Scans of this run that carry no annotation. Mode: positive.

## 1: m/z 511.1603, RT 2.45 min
127.034 = 10.9, 170.142 = 10.4, 229.012 = 13.7, 231.056 = 12.8, 233.078 = 100.0, 234.073 = 18.6, 234.087 = 19.0, 261.119 = 10.4, 273.046 = 11.7, 283.251 = 13.2, 285.069 = 13.7, 301.065 = 24.3, 302.078 = 19.8, 337.103 = 19.8

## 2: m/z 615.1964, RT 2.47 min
233.075 = 8.9, 266.999 = 9.3, 283.019 = 4.9, 301.085 = 12.5, 317.054 = 7.3, 335.181 = 5.9, 337.101 = 100.0, 338.107 = 17.5, 340.216 = 7.3, 357.182 = 6.3, 365.099 = 8.9, 365.131 = 9.9, 371.194 = 5.8, 405.042 = 8.9

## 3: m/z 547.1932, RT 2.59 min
115.948 = 1.2, 196.988 = 1.5, 233.078 = 11.6, 234.079 = 3.4, 245.938 = 1.0, 336.972 = 1.3, 337.010 = 4.5, 337.103 = 100.0, 337.729 = 1.1, 338.043 = 2.1, 338.101 = 10.8, 339.058 = 1.5, 339.091 = 4.4, 366.152 = 1.2

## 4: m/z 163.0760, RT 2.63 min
105.030 = 34.3, 163.075 = 100.0

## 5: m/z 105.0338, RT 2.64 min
105.006 = 18.4, 105.035 = 100.0, 105.072 = 16.2

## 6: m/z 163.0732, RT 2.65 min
105.033 = 17.2, 119.051 = 6.1, 160.028 = 5.6, 163.072 = 100.0

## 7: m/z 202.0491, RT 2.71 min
118.085 = 4.9, 134.954 = 7.3, 176.962 = 9.6, 178.999 = 15.1, 182.043 = 6.1, 202.049 = 100.0

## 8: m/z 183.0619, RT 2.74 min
97.966 = 11.4, 125.951 = 6.8, 137.039 = 8.9, 141.956 = 8.8, 159.971 = 26.0, 160.951 = 6.8, 165.124 = 4.3, 166.093 = 6.8, 177.980 = 4.7, 183.065 = 100.0

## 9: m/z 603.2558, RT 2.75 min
105.034 = 9.7, 247.894 = 10.4, 261.102 = 11.7, 322.214 = 7.9, 323.079 = 8.2, 324.053 = 10.1, 337.099 = 25.3, 339.218 = 11.0, 365.093 = 10.8, 365.140 = 100.0, 366.122 = 13.9, 366.145 = 9.2, 367.112 = 10.5, 393.303 = 10.0

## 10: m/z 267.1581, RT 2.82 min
105.032 = 64.4, 123.085 = 88.1, 189.099 = 100.0, 195.019 = 61.0, 215.020 = 76.3, 219.006 = 74.6, 251.202 = 18.6, 261.060 = 67.8, 265.137 = 67.8, 265.225 = 81.4

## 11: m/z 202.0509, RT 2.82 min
178.986 = 13.8, 202.049 = 100.0

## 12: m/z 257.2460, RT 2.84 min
89.056 = 12.0, 105.018 = 16.0, 110.090 = 5.2, 197.052 = 16.6, 199.922 = 11.7, 207.056 = 11.4, 207.953 = 21.2, 213.109 = 18.2, 222.922 = 13.2, 239.120 = 9.8, 240.129 = 12.3, 247.039 = 20.6, 257.250 = 100.0

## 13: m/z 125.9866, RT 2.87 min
84.926 = 21.0, 84.959 = 100.0

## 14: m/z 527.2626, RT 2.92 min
185.094 = 5.2, 185.114 = 2.8, 243.106 = 1.8, 247.045 = 2.7, 247.104 = 2.1, 351.221 = 2.9, 365.084 = 17.7, 365.134 = 100.0, 365.678 = 2.5, 366.136 = 28.3, 367.142 = 5.2, 399.144 = 1.8, 481.187 = 1.8, 525.161 = 1.9

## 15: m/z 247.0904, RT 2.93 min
124.094 = 20.8, 149.047 = 20.1, 157.056 = 20.5, 162.960 = 24.7, 175.049 = 17.8, 191.073 = 29.3, 196.988 = 18.2, 219.082 = 18.9, 219.101 = 20.1, 220.111 = 22.0, 227.918 = 24.7, 237.095 = 42.1, 238.103 = 17.8, 247.091 = 100.0

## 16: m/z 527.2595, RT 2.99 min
149.054 = 8.2, 185.115 = 12.8, 229.083 = 9.5, 233.020 = 7.3, 233.068 = 6.9, 233.090 = 5.9, 261.108 = 15.9, 315.057 = 5.9, 351.061 = 5.5, 365.141 = 100.0, 365.858 = 5.6, 366.134 = 24.5, 367.131 = 5.7, 525.160 = 7.4

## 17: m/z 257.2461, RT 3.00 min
105.013 = 21.1, 106.025 = 18.2, 111.049 = 16.4, 111.093 = 4.6, 140.124 = 12.1, 185.121 = 18.2, 191.183 = 21.1, 230.076 = 15.7, 239.128 = 25.0, 257.246 = 100.0

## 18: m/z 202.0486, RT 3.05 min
90.949 = 9.4, 97.928 = 10.4, 128.952 = 8.3, 168.995 = 8.7, 179.010 = 11.4, 202.049 = 100.0

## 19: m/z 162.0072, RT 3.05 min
89.061 = 33.8, 101.095 = 87.4, 105.011 = 35.1, 105.032 = 100.0, 107.075 = 32.4

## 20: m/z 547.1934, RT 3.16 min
233.037 = 1.6, 233.079 = 20.9, 234.081 = 5.3, 235.087 = 1.1, 253.996 = 1.0, 279.888 = 1.0, 335.229 = 1.4, 336.935 = 1.1, 337.103 = 100.0, 337.960 = 1.1, 338.064 = 2.1, 338.106 = 20.3, 339.107 = 4.1, 391.945 = 1.0

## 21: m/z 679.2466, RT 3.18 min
105.031 = 1.2, 243.103 = 1.7, 337.013 = 3.0, 337.101 = 52.6, 338.057 = 1.7, 338.106 = 13.6, 339.085 = 1.2, 339.112 = 1.3, 365.135 = 100.0, 366.031 = 1.4, 366.063 = 1.6, 366.138 = 23.7, 367.115 = 1.2, 367.150 = 1.9

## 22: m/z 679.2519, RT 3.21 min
243.100 = 1.7, 337.103 = 55.4, 338.108 = 12.4, 339.106 = 1.4, 341.132 = 1.1, 364.967 = 1.1, 365.134 = 100.0, 366.137 = 17.8, 367.081 = 2.0, 367.129 = 1.5, 401.152 = 1.0, 433.055 = 1.1

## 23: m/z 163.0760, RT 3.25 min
89.067 = 6.0, 101.087 = 6.5, 105.017 = 12.4, 105.034 = 20.2, 128.046 = 9.9, 139.987 = 4.2, 152.103 = 6.1, 163.073 = 100.0

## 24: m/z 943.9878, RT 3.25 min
233.080 = 76.7, 289.220 = 73.3, 299.916 = 100.0, 338.095 = 63.3, 341.949 = 86.7, 365.003 = 81.7, 424.471 = 73.3, 484.794 = 85.0, 494.100 = 95.0, 524.953 = 96.7, 606.990 = 65.0, 629.243 = 65.0, 645.990 = 66.7, 863.945 = 85.0

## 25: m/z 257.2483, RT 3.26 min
163.075 = 52.8, 182.165 = 14.6, 201.127 = 17.1, 206.929 = 24.0, 217.054 = 25.6, 221.896 = 17.5, 225.059 = 12.6, 257.251 = 100.0

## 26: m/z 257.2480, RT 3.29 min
117.082 = 12.1, 163.074 = 100.0, 163.146 = 49.4, 201.189 = 40.6, 215.024 = 45.1, 216.010 = 52.7, 233.220 = 52.7, 235.091 = 41.8, 235.207 = 50.5, 235.873 = 20.9, 239.117 = 50.5, 242.001 = 45.1, 247.083 = 42.8

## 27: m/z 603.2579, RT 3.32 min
184.991 = 9.4, 261.117 = 25.6, 293.178 = 7.6, 337.105 = 28.9, 340.228 = 14.3, 342.200 = 8.4, 358.424 = 9.4, 365.045 = 7.4, 365.130 = 100.0, 366.101 = 15.1, 366.135 = 22.3, 366.841 = 8.7, 367.146 = 8.0, 496.920 = 9.2

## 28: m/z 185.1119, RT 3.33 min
99.061 = 6.8, 123.066 = 7.4, 127.104 = 7.8, 144.144 = 5.3, 161.089 = 5.3, 161.970 = 8.6, 162.098 = 4.8, 163.115 = 25.0, 164.123 = 8.8, 165.117 = 10.6, 170.066 = 5.0, 179.108 = 8.2, 185.113 = 100.0

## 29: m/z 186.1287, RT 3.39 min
75.015 = 18.9, 99.062 = 22.9, 103.041 = 13.9, 105.032 = 12.6, 125.067 = 16.2, 145.101 = 9.9, 152.028 = 21.2, 157.974 = 14.2, 163.075 = 15.9, 163.093 = 33.1, 163.117 = 100.0, 179.955 = 17.6, 181.098 = 8.9, 181.111 = 14.2

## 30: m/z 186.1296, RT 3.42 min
105.027 = 20.3, 105.037 = 24.2, 116.002 = 18.3, 127.093 = 21.9, 144.003 = 20.3, 145.107 = 19.9, 161.106 = 20.9, 162.111 = 17.3, 162.996 = 23.2, 163.113 = 100.0, 164.116 = 32.0, 181.125 = 85.0, 182.135 = 25.8, 186.129 = 51.3

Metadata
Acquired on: maXis
Study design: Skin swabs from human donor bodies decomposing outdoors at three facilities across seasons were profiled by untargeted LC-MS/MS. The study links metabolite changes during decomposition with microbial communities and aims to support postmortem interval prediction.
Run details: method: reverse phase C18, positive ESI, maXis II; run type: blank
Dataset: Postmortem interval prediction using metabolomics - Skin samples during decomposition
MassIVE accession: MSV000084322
